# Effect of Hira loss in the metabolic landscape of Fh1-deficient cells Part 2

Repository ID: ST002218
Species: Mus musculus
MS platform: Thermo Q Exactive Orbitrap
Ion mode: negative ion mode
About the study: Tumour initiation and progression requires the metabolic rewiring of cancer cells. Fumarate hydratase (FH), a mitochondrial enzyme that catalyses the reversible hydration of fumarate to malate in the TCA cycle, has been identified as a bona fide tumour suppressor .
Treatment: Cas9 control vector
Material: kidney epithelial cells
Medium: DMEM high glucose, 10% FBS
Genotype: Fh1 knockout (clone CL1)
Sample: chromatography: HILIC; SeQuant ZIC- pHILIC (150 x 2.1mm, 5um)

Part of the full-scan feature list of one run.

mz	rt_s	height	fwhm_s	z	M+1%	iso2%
302.001	212	1.9e5	35	-	-	-
269.067	212	1.3e5	6	-	-	-
137.036	212	1.1e5	6	-	-	-
101.024	213	3.2e5	350	-	-	-
288.986	213	2.0e5	11	-	-	-
71.014	213	1.5e5	26	-	-	-
89.001	214	4.7e5	9	-	-	-
128.030	214	1.7e5	39	-	-	-
149.987	214	1.4e5	14	-	-	-
164.063	215	4.0e5	13	-	-	-
135.066	215	2.9e5	6	-	-	-
135.082	215	1.3e5	39	-	-	-
190.051	215	1.0e5	13	-	-	-
235.122	215	9.8e4	11	-	-	-
111.009	215	9.2e4	14	-	-	-
286.138	215	9.2e4	6	-	-	-
397.198	215	8.9e4	19	-	-	-
222.044	217	4.3e5	13	-	-	-
235.073	217	4.0e5	10	-	-	-
140.072	217	3.8e5	25	-	-	-
93.019	217	1.7e5	80	-	-	-
248.054	217	1.4e5	13	-	-	-
391.126	217	1.1e5	11	-	-	-
128.050	217	1.1e5	14	-	-	-
164.046	217	9.9e4	14	-	-	-
170.028	217	9.5e4	7	-	-	-
136.991	217	9.0e4	15	-	-	-
96.970	218	5.7e5	38	-	-	-
338.038	218	3.6e5	13	-	-	-
204.064	218	3.3e5	14	-	-	-
184.061	218	2.5e5	21	-	-	-
173.093	218	2.4e5	13	-	-	-
226.109	218	2.3e5	14	-	-	-
187.073	218	2.2e5	14	-	-	-
139.007	218	1.8e5	12	-	-	-
115.921	218	1.8e5	12	-	-	-
204.088	218	1.7e5	13	-	-	-
358.077	218	1.3e5	5	-	-	-
307.167	218	1.2e5	18	-	-	-
303.145	218	1.0e5	23	-	-	-
373.199	218	9.7e4	9	-	-	-
72.009	218	9.1e4	7	-	-	-
173.057	218	9.1e4	10	-	-	-
351.133	219	1.2e6	10	1	21	-
115.040	219	5.8e5	49	-	-	-
329.151	219	4.2e5	9	-	-	-
229.083	219	3.5e5	10	-	-	-
201.088	219	3.0e5	10	-	-	-
353.116	219	2.8e5	14	-	-	-
533.231	219	2.6e5	16	1	43	-
538.194	219	2.3e5	10	-	-	-
386.183	219	2.0e5	14	-	-	-
366.167	219	1.9e5	18	-	-	-
148.062	219	1.8e5	11	-	-	-
249.049	219	1.8e5	16	-	-	-
310.130	219	1.6e5	13	-	-	-
294.180	219	1.2e5	18	-	-	-
203.067	219	1.1e5	13	-	-	-
342.135	219	1.1e5	10	-	-	-
207.078	219	1.0e5	9	-	-	-
279.039	219	9.9e4	7	-	-	-
227.129	219	9.9e4	23	-	-	-
216.088	219	9.3e4	10	-	-	-
128.042	219	9.1e4	15	-	-	-
269.103	219	8.8e4	11	-	-	-
461.161	219	8.6e4	11	-	-	-
293.115	219	8.6e4	8	-	-	-
141.924	219	8.5e4	24	-	-	-
375.160	220	8.6e5	10	1	19	-
233.084	220	3.1e5	9	-	-	-
165.069	220	2.9e5	11	-	-	-
562.221	220	2.8e5	8	-	-	-
230.115	220	2.0e5	12	-	-	-
188.093	220	1.9e5	14	-	-	-
265.148	220	1.7e5	14	-	-	-
313.141	220	1.6e5	6	-	-	-
356.160	220	1.4e5	10	-	-	-
80.917	220	1.4e5	19	-	-	-
260.060	220	1.4e5	11	-	-	-
192.067	220	1.3e5	14	-	-	-
526.184	220	1.1e5	10	-	-	-
129.032	220	1.1e5	12	-	-	-
189.077	220	9.9e4	13	-	-	-
328.156	220	9.3e4	10	-	-	-
330.131	220	9.1e4	16	-	-	-
261.055	220	8.6e4	12	-	-	-
408.142	222	6.9e5	7	1	17	-
85.030	222	6.4e5	25	-	-	-
315.097	222	4.8e5	15	1	16	-
164.051	222	2.7e5	11	-	-	-
128.031	222	2.4e5	16	-	-	-
116.929	222	2.1e5	20	-	-	-
239.040	222	1.7e5	10	-	-	-
119.050	222	1.3e5	9	-	-	-
586.247	222	1.3e5	5	-	-	-
78.919	222	1.2e5	18	-	-	-
242.104	222	9.8e4	19	-	-	-
210.044	222	8.9e4	10	-	-	-
372.105	223	6.7e5	10	1	17	-
177.034	223	3.7e5	13	-	-	-
